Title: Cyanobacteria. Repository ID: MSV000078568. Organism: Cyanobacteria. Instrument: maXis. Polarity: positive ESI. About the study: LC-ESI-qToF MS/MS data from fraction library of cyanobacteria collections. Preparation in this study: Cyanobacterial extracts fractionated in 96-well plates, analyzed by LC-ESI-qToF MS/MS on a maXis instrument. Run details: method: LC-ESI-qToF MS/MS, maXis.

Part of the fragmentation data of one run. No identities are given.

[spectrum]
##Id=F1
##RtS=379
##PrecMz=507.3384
# M/Z, Abund
121.069, 722
130.073, 532
150.139, 595
155.108, 836
167.067, 481
189.017, 532
203.178, 544
233.122, 494
235.165, 696
248.086, 506
279.187, 481
293.172, 481
305.189, 506
321.215, 696
325.107, 519
328.132, 570
374.156, 532
381.212, 494
421.224, 1000
437.246, 696
451.238, 481
461.963, 532
465.169, 481
466.048, 494
490.130, 519
496.833, 532
499.302, 582
505.253, 633

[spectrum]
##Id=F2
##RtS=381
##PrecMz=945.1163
# M/Z, Abund
134.098, 28
167.083, 27
241.074, 43
253.727, 29
323.746, 28
353.140, 27
391.107, 48
393.188, 29
427.083, 32
429.060, 29
447.068, 880
448.072, 115
449.065, 562
450.062, 130
451.063, 81
452.068, 41
480.261, 27
483.043, 1000
484.045, 227
485.040, 820
486.045, 161
486.255, 40
486.292, 30
487.040, 305
488.038, 58
489.040, 37
634.256, 30
853.549, 27

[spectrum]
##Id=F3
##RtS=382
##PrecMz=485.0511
# M/Z, Abund
134.094, 72
136.105, 76
179.000, 103
181.002, 72
188.054, 158
189.058, 86
190.089, 67
206.023, 75
217.195, 88
269.973, 66
329.667, 82
335.212, 67
343.221, 70
357.041, 69
359.207, 169
389.115, 76
389.153, 93
409.149, 66
425.090, 75
427.085, 99
447.067, 1000
448.066, 252
449.065, 653
450.063, 211
451.061, 162
458.395, 75
481.262, 67
483.042, 630

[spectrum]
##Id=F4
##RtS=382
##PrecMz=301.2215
# M/Z, Abund
105.068, 313
117.073, 350
119.086, 447
121.067, 392
141.069, 424
143.088, 415
145.101, 401
147.118, 553
157.100, 309
159.119, 364
161.096, 355
161.131, 295
173.135, 608
175.146, 567
183.115, 336
199.113, 332
201.161, 429
203.133, 401
213.162, 705
215.177, 1000
219.142, 387
231.172, 581
241.159, 396
241.186, 567
257.196, 369
267.210, 871
283.205, 622
285.219, 364

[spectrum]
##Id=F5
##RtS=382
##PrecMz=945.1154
# M/Z, Abund
134.097, 39
188.053, 22
206.995, 25
219.089, 37
263.046, 23
332.336, 22
353.128, 25
377.843, 22
389.105, 88
390.107, 27
391.101, 32
415.035, 22
447.066, 846
447.713, 24
448.068, 192
449.063, 670
450.069, 167
451.059, 99
452.048, 29
483.044, 955
484.046, 348
485.040, 1000
485.261, 29
486.045, 226
487.039, 279
488.040, 104
488.951, 30
489.039, 76

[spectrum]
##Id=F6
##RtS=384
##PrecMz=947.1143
# M/Z, Abund
207.002, 49
208.996, 50
239.049, 36
319.128, 28
323.194, 28
384.226, 30
389.108, 102
390.109, 32
397.074, 29
414.091, 28
425.088, 59
447.065, 709
448.067, 217
449.063, 674
450.067, 147
451.058, 133
452.672, 30
483.043, 781
484.044, 316
485.043, 1000
486.044, 219
487.036, 309
488.044, 97
489.036, 46
489.248, 43
490.038, 53
491.047, 29
597.428, 29

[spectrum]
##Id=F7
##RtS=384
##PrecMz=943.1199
# M/Z, Abund
134.092, 45
206.997, 70
226.946, 53
227.114, 49
251.127, 48
360.894, 54
377.173, 58
389.119, 50
427.077, 116
447.066, 1000
447.140, 53
448.072, 268
449.062, 604
449.143, 53
450.064, 180
451.060, 155
461.164, 48
480.301, 58
481.323, 46
483.043, 971
484.044, 393
485.040, 956
486.041, 229
487.036, 208
488.049, 83
489.043, 46
807.042, 56
865.270, 48

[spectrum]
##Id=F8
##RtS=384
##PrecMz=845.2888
# M/Z, Abund
119.048, 55
188.055, 80
206.995, 57
273.154, 52
323.197, 117
324.194, 86
383.214, 106
385.230, 148
389.120, 89
390.121, 51
390.243, 58
391.101, 61
436.280, 112
447.066, 828
447.891, 52
448.068, 322
449.062, 749
450.070, 110
451.068, 106
452.070, 75
483.043, 916
484.049, 212
485.039, 1000
485.142, 74
486.039, 261
487.036, 463
488.043, 76
841.416, 62

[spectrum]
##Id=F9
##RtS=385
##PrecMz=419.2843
# M/Z, Abund
97.071, 645
105.071, 776
127.036, 592
140.985, 592
149.022, 645
161.092, 526
175.135, 657
177.124, 618
193.085, 631
199.103, 539
231.135, 618
239.128, 513
243.180, 631
248.137, 539
252.074, 552
272.198, 526
293.139, 631
299.204, 1000
333.163, 552
334.956, 565
341.199, 565
345.100, 815
366.337, 592
377.444, 579
401.260, 565
404.295, 605
417.150, 657
417.292, 815

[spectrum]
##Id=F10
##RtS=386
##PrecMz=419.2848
# M/Z, Abund
105.075, 716
123.096, 701
137.056, 657
143.083, 746
147.123, 612
153.124, 642
179.142, 701
187.150, 687
226.957, 642
233.903, 612
239.140, 671
268.154, 836
283.081, 612
289.157, 671
293.137, 642
303.134, 642
317.214, 627
319.227, 627
323.197, 746
331.178, 657
333.235, 746
337.686, 612
361.234, 671
372.299, 627
387.266, 1000
401.207, 657
416.239, 716
417.174, 612

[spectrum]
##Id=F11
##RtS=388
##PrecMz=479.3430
# M/Z, Abund
109.035, 783
109.105, 616
121.099, 883
140.062, 733
141.086, 916
143.026, 833
149.063, 900
165.056, 583
187.144, 616
199.071, 800
199.178, 650
210.003, 666
229.070, 633
243.046, 916
245.089, 1000
250.077, 750
255.126, 850
306.128, 833
307.069, 650
315.242, 683
332.182, 983
363.241, 717
364.205, 583
389.187, 750
395.178, 683
403.338, 767
437.126, 683
476.290, 866

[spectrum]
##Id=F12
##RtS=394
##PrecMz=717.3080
# M/Z, Abund
158.963, 400
217.112, 375
226.939, 375
276.196, 425
280.975, 450
291.232, 417
298.227, 433
363.247, 525
375.246, 417
462.211, 358
464.280, 408
496.286, 358
515.165, 358
535.265, 417
536.260, 608
537.192, 425
555.197, 542
594.280, 458
595.289, 542
595.793, 383
597.315, 392
606.304, 458
612.243, 367
621.011, 367
623.286, 492
644.253, 433
657.281, 1000
658.280, 592

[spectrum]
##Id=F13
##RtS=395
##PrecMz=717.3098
# M/Z, Abund
140.055, 270
199.099, 270
228.965, 275
276.196, 249
292.889, 238
316.226, 312
333.955, 233
343.224, 270
350.195, 265
357.168, 233
360.183, 238
364.255, 254
376.257, 238
378.294, 265
433.199, 439
520.836, 228
534.234, 233
535.268, 317
556.191, 481
563.259, 556
568.263, 238
578.289, 228
595.291, 423
597.310, 228
657.273, 1000
658.280, 746
690.270, 259
715.424, 270

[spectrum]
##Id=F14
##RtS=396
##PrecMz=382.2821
# M/Z, Abund
107.966, 500
122.096, 779
145.105, 635
164.115, 510
184.118, 490
219.131, 471
230.110, 500
241.200, 500
266.147, 442
277.109, 471
278.117, 462
283.157, 856
291.239, 471
297.138, 462
303.226, 625
305.213, 538
315.996, 519
318.276, 875
319.227, 442
319.853, 481
323.200, 442
323.243, 481
325.211, 615
337.225, 481
340.078, 577
341.199, 538
379.309, 442
380.288, 1000

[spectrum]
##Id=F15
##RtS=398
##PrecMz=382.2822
# M/Z, Abund
105.070, 723
122.097, 940
135.120, 639
136.974, 615
142.123, 662
157.108, 639
161.132, 566
207.009, 590
229.115, 615
239.069, 687
239.140, 891
250.093, 651
257.115, 832
263.132, 627
279.922, 566
292.191, 651
306.142, 687
317.079, 566
318.275, 627
320.287, 662
322.121, 687
323.195, 1000
349.269, 590
362.288, 867
363.314, 615
368.300, 590
380.240, 807
380.300, 759

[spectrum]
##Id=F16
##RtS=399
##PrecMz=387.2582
# M/Z, Abund
105.068, 364
140.142, 299
159.122, 292
164.106, 338
189.088, 344
207.134, 376
209.113, 331
217.114, 474
257.113, 636
258.113, 351
259.125, 305
280.932, 338
283.158, 299
305.113, 331
305.210, 428
307.156, 376
307.222, 474
328.171, 312
353.210, 312
356.292, 636
367.277, 299
372.287, 442
384.221, 390
384.284, 1000
385.137, 338
385.168, 805
385.236, 708
385.290, 883

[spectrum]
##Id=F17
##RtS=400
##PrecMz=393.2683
# M/Z, Abund
105.075, 201
121.097, 163
123.079, 197
124.985, 184
149.029, 255
150.017, 163
189.000, 201
208.104, 201
233.188, 184
242.156, 167
261.150, 239
262.116, 260
262.171, 163
267.180, 213
276.199, 184
279.183, 176
289.147, 481
290.150, 167
307.156, 184
308.228, 188
309.151, 163
315.242, 184
317.217, 172
328.103, 167
355.177, 184
355.218, 188
377.290, 201
391.244, 1000

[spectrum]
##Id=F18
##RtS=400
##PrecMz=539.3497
# M/Z, Abund
133.089, 79
159.009, 85
166.859, 98
173.076, 153
195.023, 72
203.065, 81
215.177, 103
221.157, 79
227.065, 81
227.110, 116
235.104, 87
236.136, 76
263.122, 101
271.072, 74
279.186, 85
286.025, 81
286.301, 79
287.150, 110
289.147, 1000
290.148, 114
291.124, 72
291.161, 81
307.159, 477
308.161, 142
325.172, 72
456.665, 72
467.798, 77
492.074, 72

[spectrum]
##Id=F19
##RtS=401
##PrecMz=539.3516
# M/Z, Abund
97.965, 70
105.004, 51
201.161, 91
209.099, 68
215.084, 62
215.108, 63
219.008, 68
255.168, 55
261.138, 54
285.208, 73
289.147, 1000
290.018, 70
290.148, 261
291.149, 54
291.185, 58
297.101, 71
306.000, 71
307.158, 486
308.161, 108
321.250, 72
330.170, 56
395.254, 62
473.291, 58
481.160, 63
525.349, 71
536.316, 63
536.597, 113
537.792, 58

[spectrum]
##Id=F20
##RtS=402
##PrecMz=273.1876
# M/Z, Abund
127.113, 175
147.054, 178
149.095, 136
158.000, 157
158.887, 150
159.980, 133
176.944, 136
177.198, 154
185.122, 157
189.162, 136
200.090, 133
211.142, 171
232.078, 164
232.178, 136
233.189, 126
234.193, 126
256.219, 136
270.311, 731
271.086, 168
271.318, 1000

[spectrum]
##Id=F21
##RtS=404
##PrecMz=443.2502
# M/Z, Abund
95.017, 279
163.119, 279
164.120, 291
175.130, 419
178.127, 273
184.125, 349
188.099, 297
201.130, 302
205.118, 302
247.207, 285
271.212, 279
281.153, 285
295.163, 442
297.136, 395
297.167, 337
299.191, 430
318.199, 297
321.037, 279
323.196, 622
324.202, 390
341.108, 372
365.214, 337
381.201, 279
382.316, 553
383.214, 1000
441.090, 273
441.269, 477
441.302, 314

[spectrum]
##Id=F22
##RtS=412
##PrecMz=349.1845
# M/Z, Abund
99.079, 759
106.069, 793
117.067, 690
131.084, 621
142.128, 828
161.142, 741
182.058, 656
187.147, 759
190.168, 673
198.836, 621
200.177, 810
208.142, 707
215.046, 656
233.149, 638
243.947, 845
275.164, 793
281.139, 759
289.154, 828
296.257, 638
301.214, 604
307.119, 673
310.034, 810
310.076, 828
330.248, 741
334.184, 759
334.286, 949
347.189, 1000
347.254, 724

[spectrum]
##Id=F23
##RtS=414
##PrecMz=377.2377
# M/Z, Abund
84.956, 217
105.071, 272
131.088, 228
139.110, 239
142.081, 337
149.131, 299
159.110, 228
223.079, 250
233.076, 212
241.194, 250
248.163, 1000
248.987, 234
284.083, 256
295.199, 217
299.114, 245
302.189, 234
309.198, 375
314.840, 217
330.226, 277
339.158, 402
341.250, 228
355.170, 239
355.202, 288
373.137, 245
375.100, 223
375.139, 239
375.176, 234
375.207, 266

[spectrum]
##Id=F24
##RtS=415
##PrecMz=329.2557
# M/Z, Abund
91.057, 79
109.101, 129
137.133, 87
141.077, 96
145.090, 71
149.131, 68
157.100, 71
175.150, 70
177.163, 81
183.120, 75
183.157, 110
185.169, 85
189.132, 78
199.154, 70
203.110, 75
208.872, 75
215.181, 207
223.150, 70
244.130, 90
248.117, 87
253.156, 76
261.073, 82
283.151, 78
294.280, 82
295.281, 1000
296.286, 130
327.227, 93
327.308, 179

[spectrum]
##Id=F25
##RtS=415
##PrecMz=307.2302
# M/Z, Abund
87.081, 282
105.067, 293
111.117, 215
135.118, 210
177.121, 204
179.177, 199
180.111, 298
187.038, 309
201.234, 232
207.173, 193
213.986, 215
221.148, 232
229.230, 238
243.115, 204
249.056, 232
261.241, 254
265.113, 199
292.171, 199
293.182, 243
294.325, 265
299.914, 199
302.736, 265
305.158, 1000
305.251, 182

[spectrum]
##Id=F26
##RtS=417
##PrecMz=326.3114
# M/Z, Abund
91.053, 21
107.087, 27
109.101, 21
123.117, 22
142.150, 22
156.138, 21
163.145, 20
168.142, 23
170.152, 22
176.161, 21
182.161, 20
184.169, 29
207.173, 36
208.178, 45
224.197, 21
226.206, 21
240.787, 21
255.162, 20
285.277, 20
286.311, 28
287.310, 20
291.166, 26
294.279, 1000
295.283, 138
296.285, 23
305.159, 22
316.167, 28
324.237, 21

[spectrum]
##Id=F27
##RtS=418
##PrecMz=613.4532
# M/Z, Abund
159.115, 54
165.177, 64
200.023, 52
227.946, 82
239.172, 62
279.071, 73
284.334, 57
285.149, 65
319.157, 57
325.162, 51
327.153, 66
329.207, 1000
330.212, 134
330.257, 54
331.136, 93
348.289, 170
349.297, 68
357.162, 53
357.199, 54
371.234, 51
381.166, 51
418.156, 55
463.793, 71
518.171, 54
564.415, 54
581.297, 66
604.269, 54
611.296, 71

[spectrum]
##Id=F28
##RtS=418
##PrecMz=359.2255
# M/Z, Abund
113.093, 475
119.013, 356
181.106, 465
192.077, 376
206.097, 416
211.064, 525
217.191, 406
220.938, 446
226.086, 535
237.071, 426
278.190, 396
279.189, 604
282.121, 436
288.942, 446
293.101, 406
299.190, 564
301.188, 505
303.159, 386
305.151, 376
315.160, 1000
317.218, 406
323.187, 396
323.312, 376
324.225, 544
334.170, 406
339.188, 544
343.265, 406
357.205, 782

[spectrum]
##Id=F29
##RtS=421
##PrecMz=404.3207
# M/Z, Abund
105.068, 50
122.059, 61
151.105, 54
157.053, 57
164.105, 117
178.119, 97
222.144, 47
238.052, 47
264.196, 52
269.186, 45
274.216, 139
275.220, 1000
276.224, 330
292.223, 78
293.230, 61
294.189, 48
305.221, 45
307.218, 91
308.243, 56
316.229, 164
317.268, 45
345.238, 45
354.147, 46
387.300, 105
390.140, 52
401.228, 58
402.233, 124
402.296, 107

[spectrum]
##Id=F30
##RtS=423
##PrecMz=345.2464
# M/Z, Abund
118.948, 464
119.083, 432
121.100, 392
128.059, 448
133.100, 408
161.131, 656
165.132, 416
175.150, 832
177.129, 584
191.832, 448
196.170, 408
199.150, 632
205.161, 400
216.178, 440
217.193, 864
226.219, 408
252.234, 424
253.251, 448
259.203, 1000
262.221, 440
278.253, 416
279.097, 672
286.303, 664
291.189, 400
301.221, 488
302.217, 400
329.247, 408
343.220, 544

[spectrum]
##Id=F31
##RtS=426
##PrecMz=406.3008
# M/Z, Abund
95.036, 49
108.039, 60
115.081, 52
143.086, 60
151.094, 87
152.096, 65
169.095, 51
194.113, 76
201.054, 59
208.133, 55
234.181, 52
235.194, 69
264.191, 313
276.189, 234
277.192, 115
286.212, 54
304.226, 117
316.223, 469
317.230, 130
320.743, 56
321.910, 50
339.235, 55
346.321, 50
386.299, 388
387.307, 253
388.321, 52
404.246, 91
404.313, 1000

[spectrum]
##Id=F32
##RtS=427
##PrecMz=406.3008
# M/Z, Abund
95.046, 67
115.011, 64
122.096, 63
143.084, 76
152.065, 59
167.088, 72
206.166, 64
221.139, 59
232.128, 101
235.187, 73
254.151, 65
264.193, 241
276.191, 1000
277.197, 331
278.202, 64
285.225, 59
288.201, 61
291.162, 88
306.118, 63
309.183, 77
316.223, 243
335.295, 59
343.678, 61
349.217, 97
366.237, 59
386.303, 118
387.303, 197
404.309, 395

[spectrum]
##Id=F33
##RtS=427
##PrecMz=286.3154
# M/Z, Abund
109.074, 366
111.112, 283
113.131, 310
130.071, 317
149.100, 283
149.898, 290
171.117, 276
176.832, 393
182.969, 262
189.167, 248
220.941, 359
237.116, 352
239.143, 421
268.125, 324
268.299, 331
269.165, 303
271.895, 248
284.330, 1000

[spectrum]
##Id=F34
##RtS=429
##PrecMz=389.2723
# M/Z, Abund
119.089, 836
166.096, 738
195.120, 820
215.131, 918
226.209, 738
260.139, 738
264.164, 705
283.178, 656
290.246, 639
303.155, 672
309.170, 623
310.157, 689
321.201, 672
323.119, 606
323.183, 705
331.258, 689
337.164, 639
344.199, 1000
344.295, 803
358.350, 722
369.149, 852
369.234, 754
371.227, 623
372.233, 787
386.311, 983
387.199, 885
387.248, 918
387.311, 639

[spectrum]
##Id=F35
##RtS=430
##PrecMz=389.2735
# M/Z, Abund
153.048, 418
160.123, 476
163.111, 398
197.108, 495
199.077, 505
199.133, 466
199.190, 398
205.078, 398
215.190, 427
221.154, 884
223.067, 427
251.758, 388
275.154, 544
275.184, 699
276.195, 1000
309.201, 398
309.239, 447
315.918, 447
320.869, 457
343.733, 524
349.194, 398
350.858, 427
353.241, 408
357.191, 515
387.159, 398
387.246, 583
387.312, 427
387.670, 476

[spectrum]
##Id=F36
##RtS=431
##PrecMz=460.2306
# M/Z, Abund
95.095, 320
109.101, 308
120.051, 296
145.104, 308
155.026, 1000
156.026, 430
157.023, 622
161.134, 296
175.109, 413
183.117, 285
201.175, 366
243.198, 291
279.192, 471
321.689, 302
322.175, 314
347.273, 325
366.283, 308
373.191, 349
374.207, 953
375.216, 732
400.204, 343
400.287, 407
407.345, 331
414.214, 389
417.260, 296
427.218, 296
441.322, 291
458.328, 459

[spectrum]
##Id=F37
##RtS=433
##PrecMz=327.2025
# M/Z, Abund
107.978, 488
133.089, 548
133.117, 786
140.961, 655
146.027, 583
163.152, 596
177.116, 631
189.088, 571
216.178, 607
223.951, 667
227.137, 583
231.045, 524
239.119, 690
243.102, 536
243.938, 536
263.110, 619
265.900, 524
280.089, 560
283.209, 524
283.249, 548
285.277, 881
286.314, 1000
289.155, 583
307.112, 607
310.126, 524
318.051, 560
325.154, 953
325.209, 845

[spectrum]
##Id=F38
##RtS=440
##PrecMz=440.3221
# M/Z, Abund
175.849, 88
185.079, 426
186.083, 98
198.088, 463
198.133, 89
199.092, 178
209.142, 103
212.100, 91
217.070, 141
245.782, 91
265.116, 106
268.159, 98
296.197, 304
297.206, 543
298.209, 97
301.214, 94
312.191, 100
314.208, 286
323.198, 1000
324.198, 120
326.207, 245
329.197, 213
355.224, 396
383.219, 963
384.219, 198
422.305, 359
437.230, 118
437.309, 109

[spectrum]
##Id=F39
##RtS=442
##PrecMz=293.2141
# M/Z, Abund
117.069, 343
119.093, 404
121.102, 359
131.134, 412
136.073, 374
139.115, 351
143.041, 275
149.020, 298
157.101, 481
158.115, 328
160.133, 1000
187.082, 313
207.170, 298
213.163, 366
222.118, 397
231.133, 351
232.833, 275
240.139, 412
243.202, 389
263.156, 298
273.184, 290
273.215, 244
274.218, 275
291.144, 305

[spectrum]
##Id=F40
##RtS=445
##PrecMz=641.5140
# M/Z, Abund
180.105, 49
181.122, 54
199.173, 62
219.809, 45
252.925, 47
261.147, 47
273.174, 46
276.112, 42
278.034, 46
296.158, 42
310.241, 45
311.086, 44
321.254, 51
323.205, 45
324.261, 61
325.277, 56
326.244, 1000
327.245, 317
328.251, 46
329.243, 49
335.218, 47
338.244, 953
339.249, 294
365.320, 58
483.236, 45
568.762, 55
582.841, 46
639.411, 297

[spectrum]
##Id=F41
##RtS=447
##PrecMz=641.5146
# M/Z, Abund
119.015, 56
123.077, 57
163.114, 56
169.191, 55
193.141, 57
205.124, 56
257.085, 56
259.081, 56
300.138, 57
323.206, 55
323.251, 90
324.259, 90
325.196, 55
326.244, 229
327.199, 57
327.253, 108
328.176, 73
333.236, 55
338.242, 258
339.249, 100
341.178, 1000
342.181, 156
361.193, 61
361.237, 63
490.258, 55
563.322, 64
594.275, 64
639.408, 104

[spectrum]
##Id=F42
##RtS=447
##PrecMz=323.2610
# M/Z, Abund
125.056, 333
131.088, 383
133.096, 300
137.129, 333
143.028, 375
145.019, 317
147.053, 400
147.107, 459
151.006, 342
165.026, 442
175.151, 333
179.993, 392
185.070, 358
189.124, 292
198.132, 292
203.179, 375
224.103, 300
229.203, 400
247.203, 417
266.206, 333
275.193, 383
276.199, 575
279.157, 433
303.225, 1000
305.245, 383
307.258, 350
321.197, 450
321.240, 383

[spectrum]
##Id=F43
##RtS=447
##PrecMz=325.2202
# M/Z, Abund
117.069, 198
121.106, 180
131.093, 239
133.103, 171
161.092, 162
162.137, 171
163.152, 158
171.058, 212
173.136, 185
177.174, 243
183.115, 216
201.164, 189
215.207, 162
223.175, 198
224.118, 329
237.080, 207
238.193, 279
245.074, 171
267.165, 203
282.273, 460
283.286, 167
307.262, 221
323.216, 342
323.256, 1000

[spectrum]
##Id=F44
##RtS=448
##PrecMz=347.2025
# M/Z, Abund
105.069, 60
145.104, 64
151.109, 67
159.113, 58
159.970, 71
173.134, 66
188.784, 60
203.142, 69
205.820, 69
217.083, 80
258.194, 83
267.138, 55
281.911, 61
303.235, 67
304.261, 1000
304.311, 67
304.866, 63
305.265, 144
305.673, 55
306.267, 92
318.865, 58
331.179, 80
345.074, 81
345.150, 71
345.175, 75
345.227, 64
345.267, 72

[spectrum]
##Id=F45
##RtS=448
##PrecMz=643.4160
# M/Z, Abund
113.098, 46
159.035, 50
177.087, 49
207.044, 46
293.101, 48
297.218, 46
303.237, 46
304.154, 48
311.340, 57
333.181, 56
334.181, 50
341.133, 55
341.179, 1000
342.183, 198
343.184, 64
344.195, 64
347.194, 163
353.234, 46
361.235, 160
362.299, 85
363.251, 58
377.270, 49
539.322, 53
553.830, 58
611.388, 50
640.312, 54
640.400, 72
641.400, 102

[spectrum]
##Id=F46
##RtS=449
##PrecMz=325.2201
# M/Z, Abund
98.095, 91
99.957, 93
102.059, 82
105.069, 107
153.021, 100
163.150, 140
175.145, 96
183.069, 119
183.124, 168
191.209, 89
230.153, 89
241.739, 89
259.209, 82
261.183, 100
272.135, 86
277.215, 82
282.276, 122
284.714, 89
292.756, 117
304.738, 96
318.186, 82
323.195, 1000
323.688, 117

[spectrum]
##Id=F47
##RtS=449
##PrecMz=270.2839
# M/Z, Abund
116.104, 143
133.101, 179
139.112, 139
200.198, 1000
201.200, 157
207.173, 157
208.122, 146
223.201, 139
229.049, 189
229.209, 129
230.244, 125
241.832, 136
248.090, 132
249.113, 161
251.203, 272
253.115, 139

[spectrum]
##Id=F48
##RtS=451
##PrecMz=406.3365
# M/Z, Abund
83.048, 54
131.088, 54
151.092, 47
168.044, 52
178.166, 58
190.124, 48
193.088, 66
194.107, 48
208.113, 53
221.092, 54
234.174, 48
239.183, 64
261.163, 47
278.207, 91
291.202, 48
292.225, 89
304.223, 1000
305.226, 237
317.182, 100
317.243, 54
320.227, 47
321.167, 58
323.233, 46
324.228, 58
388.318, 255
389.317, 110
403.248, 80
404.247, 73

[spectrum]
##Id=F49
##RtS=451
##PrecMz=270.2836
# M/Z, Abund
53.895, 171
58.983, 209
102.090, 175
110.980, 154
112.090, 235
121.121, 158
123.919, 175
125.096, 175
137.056, 188
144.135, 201
147.116, 175
165.041, 180
185.831, 201
185.997, 167
197.030, 197
200.199, 1000
201.207, 299
209.180, 162
211.211, 248
223.197, 214
224.124, 188
229.160, 248
234.796, 197
235.174, 150
251.189, 209

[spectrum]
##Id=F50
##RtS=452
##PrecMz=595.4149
# M/Z, Abund
110.978, 31
112.992, 17
140.074, 17
146.003, 19
183.031, 17
190.934, 23
201.048, 17
226.750, 17
242.122, 19
287.145, 21
290.363, 17
302.196, 20
303.191, 27
307.268, 18
315.150, 18
315.751, 20
317.177, 1000
317.691, 17
318.180, 244
319.183, 59
321.168, 28
335.187, 294
336.193, 33
341.215, 18
343.191, 18
359.164, 18
459.165, 17
563.287, 17

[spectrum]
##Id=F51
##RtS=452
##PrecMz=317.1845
# M/Z, Abund
95.080, 489
105.070, 819
106.077, 670
109.099, 436
122.100, 691
124.121, 542
124.992, 436
133.035, 458
141.093, 564
148.078, 521
149.134, 500
155.034, 862
159.095, 1000
159.116, 915
168.090, 479
169.131, 585
185.043, 458
197.088, 447
208.081, 638
218.157, 447
228.095, 851
245.108, 734
279.126, 521
279.226, 989
314.349, 542
315.107, 979
315.161, 511
315.225, 819
